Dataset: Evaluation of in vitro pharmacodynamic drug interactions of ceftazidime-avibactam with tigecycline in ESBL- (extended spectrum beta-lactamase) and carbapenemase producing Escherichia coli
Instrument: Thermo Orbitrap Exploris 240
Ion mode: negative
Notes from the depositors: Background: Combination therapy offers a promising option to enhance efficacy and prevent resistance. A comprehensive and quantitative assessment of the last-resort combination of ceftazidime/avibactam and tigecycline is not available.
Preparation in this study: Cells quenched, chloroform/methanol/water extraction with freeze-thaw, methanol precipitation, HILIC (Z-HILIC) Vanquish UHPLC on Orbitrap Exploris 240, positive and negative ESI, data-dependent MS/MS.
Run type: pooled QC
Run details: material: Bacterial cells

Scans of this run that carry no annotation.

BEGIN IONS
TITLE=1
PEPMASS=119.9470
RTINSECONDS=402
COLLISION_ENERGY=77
52.9445 9
61.9884 100
END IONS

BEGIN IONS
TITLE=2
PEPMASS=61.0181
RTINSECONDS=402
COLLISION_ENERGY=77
61.0181 100
END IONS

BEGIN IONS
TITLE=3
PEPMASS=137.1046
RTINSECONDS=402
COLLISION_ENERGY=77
93.0469 3
99.9260 3
137.1047 100
END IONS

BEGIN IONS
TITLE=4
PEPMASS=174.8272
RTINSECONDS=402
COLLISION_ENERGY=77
44.2043 7
57.0354 6
71.1383 5
88.2478 5
125.1706 5
131.5328 8
174.8289 100
END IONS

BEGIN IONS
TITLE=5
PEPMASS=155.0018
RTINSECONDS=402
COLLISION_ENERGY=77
47.5560 91
50.6207 88
52.2472 89
64.7744 100
74.1957 85
90.0993 85
96.7888 88
129.6531 94
148.8475 87
END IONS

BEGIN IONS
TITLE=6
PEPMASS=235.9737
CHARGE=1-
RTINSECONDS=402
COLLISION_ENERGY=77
59.0139 100
65.9314 13
135.8862 14
END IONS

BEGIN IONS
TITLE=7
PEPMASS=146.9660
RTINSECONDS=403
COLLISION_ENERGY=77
45.9936 4
61.9884 100
END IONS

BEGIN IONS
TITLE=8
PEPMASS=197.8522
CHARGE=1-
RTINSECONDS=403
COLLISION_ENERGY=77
45.9937 3
61.9884 100
99.9313 3
197.8528 3
END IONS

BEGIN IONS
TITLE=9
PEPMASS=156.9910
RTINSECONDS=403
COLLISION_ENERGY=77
59.0139 100
60.4086 7
80.8573 6
END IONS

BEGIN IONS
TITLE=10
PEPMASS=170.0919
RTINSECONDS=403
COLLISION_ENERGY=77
54.8219 13
72.0093 42
77.3086 15
153.0654 100
170.0923 53
END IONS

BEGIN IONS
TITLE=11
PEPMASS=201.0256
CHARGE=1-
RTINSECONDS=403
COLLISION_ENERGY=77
59.0139 100
61.9886 5
157.0358 5
201.0263 9
END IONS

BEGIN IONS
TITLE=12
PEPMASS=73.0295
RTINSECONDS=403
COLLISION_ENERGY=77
58.2487 4
73.0296 100
END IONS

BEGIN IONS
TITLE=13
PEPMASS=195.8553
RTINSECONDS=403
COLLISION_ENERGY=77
46.5752 4
47.2185 4
51.4200 4
61.9885 100
67.8892 3
68.9436 4
86.3473 4
95.3249 4
138.7930 4
END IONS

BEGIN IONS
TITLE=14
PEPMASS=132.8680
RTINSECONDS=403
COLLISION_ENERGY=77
40.2773 2
41.9726 3
47.4408 2
77.2252 3
132.8680 100
END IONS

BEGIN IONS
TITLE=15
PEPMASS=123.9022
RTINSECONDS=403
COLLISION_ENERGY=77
42.0422 8
46.9589 7
49.4999 7
123.9023 100
END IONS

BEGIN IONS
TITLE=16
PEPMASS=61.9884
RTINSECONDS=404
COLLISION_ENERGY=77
45.9935 7
61.9884 100
END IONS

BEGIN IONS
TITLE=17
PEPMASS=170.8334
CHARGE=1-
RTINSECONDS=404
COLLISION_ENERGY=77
45.7281 2
46.1676 3
60.8165 2
62.4923 3
78.4284 3
96.9599 3
106.5249 3
136.2220 3
142.3131 3
170.8334 100
END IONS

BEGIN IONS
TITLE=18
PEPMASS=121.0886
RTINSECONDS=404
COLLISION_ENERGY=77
121.0297 3
121.0591 1
121.0886 100
121.1115 1
END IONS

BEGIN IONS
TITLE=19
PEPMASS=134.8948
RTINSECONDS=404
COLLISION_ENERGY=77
46.0077 3
99.9258 13
134.8947 100
END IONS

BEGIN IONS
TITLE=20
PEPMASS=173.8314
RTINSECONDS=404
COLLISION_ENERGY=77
46.0906 54
61.8082 53
84.6205 61
96.2452 52
110.0901 57
142.4287 62
173.8313 100
END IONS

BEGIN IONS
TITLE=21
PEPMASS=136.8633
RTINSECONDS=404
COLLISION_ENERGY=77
52.0056 7
136.8631 100
END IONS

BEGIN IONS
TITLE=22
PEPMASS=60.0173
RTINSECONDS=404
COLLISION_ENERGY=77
60.0173 100
END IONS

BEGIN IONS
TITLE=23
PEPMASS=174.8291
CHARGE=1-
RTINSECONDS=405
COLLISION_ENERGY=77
41.0924 7
47.0580 8
82.4284 8
94.3687 10
95.1950 8
174.8288 100
END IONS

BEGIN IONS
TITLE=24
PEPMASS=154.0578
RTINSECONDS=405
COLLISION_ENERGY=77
47.9995 100
52.0089 3
85.6764 3
END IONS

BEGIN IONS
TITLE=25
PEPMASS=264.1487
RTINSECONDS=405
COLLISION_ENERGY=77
69.7536 95
87.8552 89
131.1647 93
132.0259 100
END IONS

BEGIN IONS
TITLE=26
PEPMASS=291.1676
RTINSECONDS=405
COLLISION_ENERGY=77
55.3998 75
60.1324 72
103.5838 73
111.9763 77
244.9276 85
284.5737 100
END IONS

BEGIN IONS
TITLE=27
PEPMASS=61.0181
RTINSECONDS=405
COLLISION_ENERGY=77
61.0181 100
END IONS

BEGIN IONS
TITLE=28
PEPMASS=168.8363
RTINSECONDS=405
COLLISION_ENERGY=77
85.0284 4
153.7610 4
163.1528 4
168.8364 100
END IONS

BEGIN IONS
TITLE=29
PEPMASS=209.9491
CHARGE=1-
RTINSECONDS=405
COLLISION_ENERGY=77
47.5600 6
61.3701 6
61.9884 100
62.3727 6
176.4788 6
209.9499 18
END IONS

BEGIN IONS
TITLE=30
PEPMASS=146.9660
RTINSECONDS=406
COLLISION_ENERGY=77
45.9936 4
61.9884 100
END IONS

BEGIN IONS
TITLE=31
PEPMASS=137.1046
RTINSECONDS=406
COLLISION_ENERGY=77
88.9506 2
94.9808 4
99.9263 6
137.1047 100
END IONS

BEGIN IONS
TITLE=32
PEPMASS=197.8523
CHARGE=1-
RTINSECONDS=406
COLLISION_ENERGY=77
61.9885 100
116.0716 8
116.2560 5
192.0179 4
END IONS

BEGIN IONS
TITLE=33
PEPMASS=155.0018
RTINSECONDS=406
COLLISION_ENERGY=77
40.4315 88
41.6892 92
55.8752 91
65.1582 79
123.5139 100
138.3600 94
END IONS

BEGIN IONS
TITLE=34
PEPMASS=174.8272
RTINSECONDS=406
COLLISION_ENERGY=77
43.0040 8
51.1976 8
69.2759 8
174.8282 100
END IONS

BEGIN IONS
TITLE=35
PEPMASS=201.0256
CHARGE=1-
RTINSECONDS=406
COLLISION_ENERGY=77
59.0139 100
61.9884 6
79.8839 3
157.0358 7
201.0252 10
END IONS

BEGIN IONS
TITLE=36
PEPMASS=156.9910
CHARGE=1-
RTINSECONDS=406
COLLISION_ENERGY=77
56.3190 8
59.0139 100
73.0454 7
135.2052 8
END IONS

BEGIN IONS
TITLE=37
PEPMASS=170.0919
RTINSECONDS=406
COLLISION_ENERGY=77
72.0092 56
153.0655 100
160.9590 21
170.0923 58
END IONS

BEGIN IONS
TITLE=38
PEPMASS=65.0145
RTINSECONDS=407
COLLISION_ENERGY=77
61.9152 4
65.0146 100
END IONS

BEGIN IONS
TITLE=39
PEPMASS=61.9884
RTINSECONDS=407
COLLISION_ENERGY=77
45.9935 6
61.9884 100
END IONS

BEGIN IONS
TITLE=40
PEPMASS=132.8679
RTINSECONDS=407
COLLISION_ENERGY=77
71.7727 2
82.2795 2
97.8049 2
126.3745 2
132.8680 100
END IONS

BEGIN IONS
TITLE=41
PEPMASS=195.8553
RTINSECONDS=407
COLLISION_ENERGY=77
61.6639 6
61.9884 100
112.5563 6
132.0804 5
END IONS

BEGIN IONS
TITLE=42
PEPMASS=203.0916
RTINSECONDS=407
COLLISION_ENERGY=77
59.0140 43
77.0597 7
88.3445 7
121.0886 100
183.5488 7
END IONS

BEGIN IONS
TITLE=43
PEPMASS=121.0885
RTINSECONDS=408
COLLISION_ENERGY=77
121.0299 2
121.0592 1
121.0887 100
121.1118 1
END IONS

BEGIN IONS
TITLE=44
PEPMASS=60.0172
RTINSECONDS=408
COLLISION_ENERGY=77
59.0139 1
60.0173 100
END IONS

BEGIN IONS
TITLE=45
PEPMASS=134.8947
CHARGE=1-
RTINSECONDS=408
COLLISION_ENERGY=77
49.8008 2
78.8256 2
99.9258 16
102.1520 2
117.4668 2
134.8948 100
END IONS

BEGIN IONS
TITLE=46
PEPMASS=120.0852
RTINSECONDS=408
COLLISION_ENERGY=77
42.5084 5
45.6058 5
46.4506 6
61.9884 73
107.5845 6
120.0853 100
END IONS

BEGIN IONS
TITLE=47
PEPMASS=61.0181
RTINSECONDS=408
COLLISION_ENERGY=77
61.0181 100
END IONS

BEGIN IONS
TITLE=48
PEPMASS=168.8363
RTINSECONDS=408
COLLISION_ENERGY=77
74.6936 5
101.1827 4
130.4752 5
168.8366 100
END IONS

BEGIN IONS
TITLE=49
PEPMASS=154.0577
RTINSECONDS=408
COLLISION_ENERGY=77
47.9995 100
55.9519 4
82.0878 3
154.0579 5
END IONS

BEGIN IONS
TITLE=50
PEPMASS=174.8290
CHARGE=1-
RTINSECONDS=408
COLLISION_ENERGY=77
55.8304 10
58.5687 11
60.4280 10
62.1715 11
62.3171 10
91.5743 10
151.9804 10
166.5677 11
174.8285 100
END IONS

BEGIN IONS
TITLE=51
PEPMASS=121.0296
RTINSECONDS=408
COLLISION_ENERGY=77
121.0300 2
121.0659 1
121.0887 100
END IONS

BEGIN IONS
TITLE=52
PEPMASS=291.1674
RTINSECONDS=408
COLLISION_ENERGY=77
55.0031 93
180.9849 100
202.0251 86
204.1647 94
204.1902 94
END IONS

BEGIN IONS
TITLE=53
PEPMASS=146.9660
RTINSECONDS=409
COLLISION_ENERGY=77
45.9936 4
61.9884 100
END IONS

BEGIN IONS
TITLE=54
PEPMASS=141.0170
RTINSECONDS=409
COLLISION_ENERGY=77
59.0139 100
END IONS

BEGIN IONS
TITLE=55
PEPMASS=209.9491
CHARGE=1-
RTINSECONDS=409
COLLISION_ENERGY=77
53.6361 5
54.2432 6
61.9885 100
69.2989 5
94.7439 6
108.1934 5
137.7306 5
187.3519 6
194.6147 6
209.9499 12
END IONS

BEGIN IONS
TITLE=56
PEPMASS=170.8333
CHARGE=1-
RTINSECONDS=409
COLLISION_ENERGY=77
46.3364 2
58.2962 2
60.6413 2
77.1876 2
78.4192 2
119.4415 2
128.2336 2
141.7522 2
170.8334 100
END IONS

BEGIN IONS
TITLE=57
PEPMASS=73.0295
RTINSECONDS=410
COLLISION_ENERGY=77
42.1469 4
73.0296 100
END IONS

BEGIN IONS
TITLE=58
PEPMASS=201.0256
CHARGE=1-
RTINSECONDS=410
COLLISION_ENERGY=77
59.0139 100
61.9885 5
157.0352 6
196.9659 3
201.0255 6
END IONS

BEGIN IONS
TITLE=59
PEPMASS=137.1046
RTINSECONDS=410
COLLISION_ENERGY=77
99.9261 7
106.8885 2
137.1046 100
END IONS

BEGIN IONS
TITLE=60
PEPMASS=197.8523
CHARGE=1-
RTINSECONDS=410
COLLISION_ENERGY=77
45.9934 5
47.2025 6
50.2220 5
54.3053 5
61.9884 100
116.0720 24
134.5786 5
139.3151 6
END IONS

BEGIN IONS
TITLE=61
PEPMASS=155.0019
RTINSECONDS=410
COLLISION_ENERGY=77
46.9964 97
55.6721 93
91.3052 100
END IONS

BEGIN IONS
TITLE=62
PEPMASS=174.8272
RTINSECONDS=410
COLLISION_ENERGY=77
47.8120 11
53.4349 10
63.9772 11
174.8284 100
END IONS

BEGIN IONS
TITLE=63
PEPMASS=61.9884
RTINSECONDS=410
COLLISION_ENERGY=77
45.9935 7
61.9884 100
END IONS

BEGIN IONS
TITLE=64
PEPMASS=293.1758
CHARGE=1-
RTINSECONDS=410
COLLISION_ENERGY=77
71.0142 6
86.8770 4
192.1160 14
220.1466 53
221.1548 100
236.1050 58
253.1028 5
END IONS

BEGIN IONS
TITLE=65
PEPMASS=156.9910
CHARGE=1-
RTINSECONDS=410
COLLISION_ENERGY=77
59.0138 100
67.1244 8
74.6968 8
91.6387 8
122.1035 7
151.5584 8
END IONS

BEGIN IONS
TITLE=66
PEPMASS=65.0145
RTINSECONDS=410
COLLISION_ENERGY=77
40.0753 5
65.0146 100
END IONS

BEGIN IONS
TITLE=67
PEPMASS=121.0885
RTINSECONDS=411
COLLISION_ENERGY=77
121.0298 2
121.0587 1
121.0652 1
121.0886 100
121.1111 1
121.1254 1
END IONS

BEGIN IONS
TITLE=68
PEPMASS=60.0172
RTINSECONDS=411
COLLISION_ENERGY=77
60.0173 100
END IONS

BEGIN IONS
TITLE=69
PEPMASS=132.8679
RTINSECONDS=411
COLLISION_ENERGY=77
57.8509 3
60.1476 3
86.7458 2
117.7976 2
132.8680 100
END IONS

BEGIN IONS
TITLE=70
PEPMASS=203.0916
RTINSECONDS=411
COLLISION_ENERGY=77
53.1431 6
59.0139 34
62.3177 6
74.8786 5
115.8101 5
121.0886 100
END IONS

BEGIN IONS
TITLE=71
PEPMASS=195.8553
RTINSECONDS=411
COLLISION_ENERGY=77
53.0418 9
54.7492 8
61.9884 100
177.8934 11
END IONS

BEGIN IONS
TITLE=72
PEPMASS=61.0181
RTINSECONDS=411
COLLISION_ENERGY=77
61.0181 100
END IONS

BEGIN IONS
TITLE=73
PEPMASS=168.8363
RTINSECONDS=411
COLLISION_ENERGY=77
46.9400 6
48.0467 6
48.0785 6
121.0888 6
168.8365 100
END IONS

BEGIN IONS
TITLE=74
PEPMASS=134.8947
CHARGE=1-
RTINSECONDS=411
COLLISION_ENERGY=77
41.3124 1
48.7550 1
66.6348 2
77.3530 1
99.9259 15
121.7014 1
126.5567 1
134.8948 100
END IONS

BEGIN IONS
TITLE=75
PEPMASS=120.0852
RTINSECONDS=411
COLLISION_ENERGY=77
42.6810 4
49.5965 4
61.9884 44
85.8235 4
120.0854 100
END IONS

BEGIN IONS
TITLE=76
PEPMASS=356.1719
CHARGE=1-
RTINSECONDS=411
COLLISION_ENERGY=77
58.8394 89
60.9324 80
62.6247 76
95.5633 84
97.8000 95
128.5289 100
187.1614 97
END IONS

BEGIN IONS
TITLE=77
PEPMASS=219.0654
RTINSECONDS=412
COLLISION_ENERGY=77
49.5098 17
50.4503 20
54.0238 18
121.0892 100
135.3140 17
END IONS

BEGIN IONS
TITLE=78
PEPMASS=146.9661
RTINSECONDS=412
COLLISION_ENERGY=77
45.9935 3
61.9884 100
END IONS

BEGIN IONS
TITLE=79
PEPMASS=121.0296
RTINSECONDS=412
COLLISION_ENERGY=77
46.0016 69
121.0306 100
END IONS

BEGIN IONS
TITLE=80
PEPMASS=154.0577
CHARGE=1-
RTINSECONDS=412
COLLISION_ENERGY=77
40.5035 3
42.9851 3
47.9995 100
126.7651 4
END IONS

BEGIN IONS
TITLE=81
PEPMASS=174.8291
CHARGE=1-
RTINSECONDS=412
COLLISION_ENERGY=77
46.2210 10
49.5681 9
51.8148 10
58.2545 10
61.1211 9
104.2605 11
132.1700 10
174.8285 100
END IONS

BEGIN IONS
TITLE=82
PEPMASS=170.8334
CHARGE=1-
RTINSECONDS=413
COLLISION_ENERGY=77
48.9510 2
59.0906 3
95.1037 2
170.8335 100
END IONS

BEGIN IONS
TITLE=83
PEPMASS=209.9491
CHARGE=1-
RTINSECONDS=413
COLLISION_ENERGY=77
61.9884 100
85.1602 8
86.0737 7
100.3557 10
117.6968 8
129.4086 8
166.6579 8
209.9497 17
END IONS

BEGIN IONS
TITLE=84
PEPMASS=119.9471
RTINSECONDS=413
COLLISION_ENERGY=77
41.9921 8
61.9885 100
73.9440 7
END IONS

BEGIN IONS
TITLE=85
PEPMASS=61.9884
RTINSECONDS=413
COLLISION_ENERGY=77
45.9935 7
61.9884 100
END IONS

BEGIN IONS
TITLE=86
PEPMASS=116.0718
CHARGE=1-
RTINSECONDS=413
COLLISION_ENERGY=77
116.0719 100
116.1062 1
END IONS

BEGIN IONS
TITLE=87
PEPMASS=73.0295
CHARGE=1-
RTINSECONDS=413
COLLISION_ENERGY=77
65.9878 4
73.0296 100
END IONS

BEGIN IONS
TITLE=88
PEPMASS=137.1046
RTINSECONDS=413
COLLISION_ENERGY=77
99.9257 9
102.1276 3
137.1046 100
END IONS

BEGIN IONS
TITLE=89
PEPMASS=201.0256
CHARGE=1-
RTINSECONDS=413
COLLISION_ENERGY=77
59.0139 100
61.9885 6
83.0962 4
157.0349 4
201.0255 6
END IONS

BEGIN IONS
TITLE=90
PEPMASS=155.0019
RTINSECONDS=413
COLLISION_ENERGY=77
54.0167 85
56.3920 100
69.7764 85
70.8634 90
102.4484 100
END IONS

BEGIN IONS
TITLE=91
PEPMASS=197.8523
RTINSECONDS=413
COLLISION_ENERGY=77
61.6469 8
61.9884 100
70.5898 8
87.6661 8
92.5163 8
93.3833 8
116.0714 33
END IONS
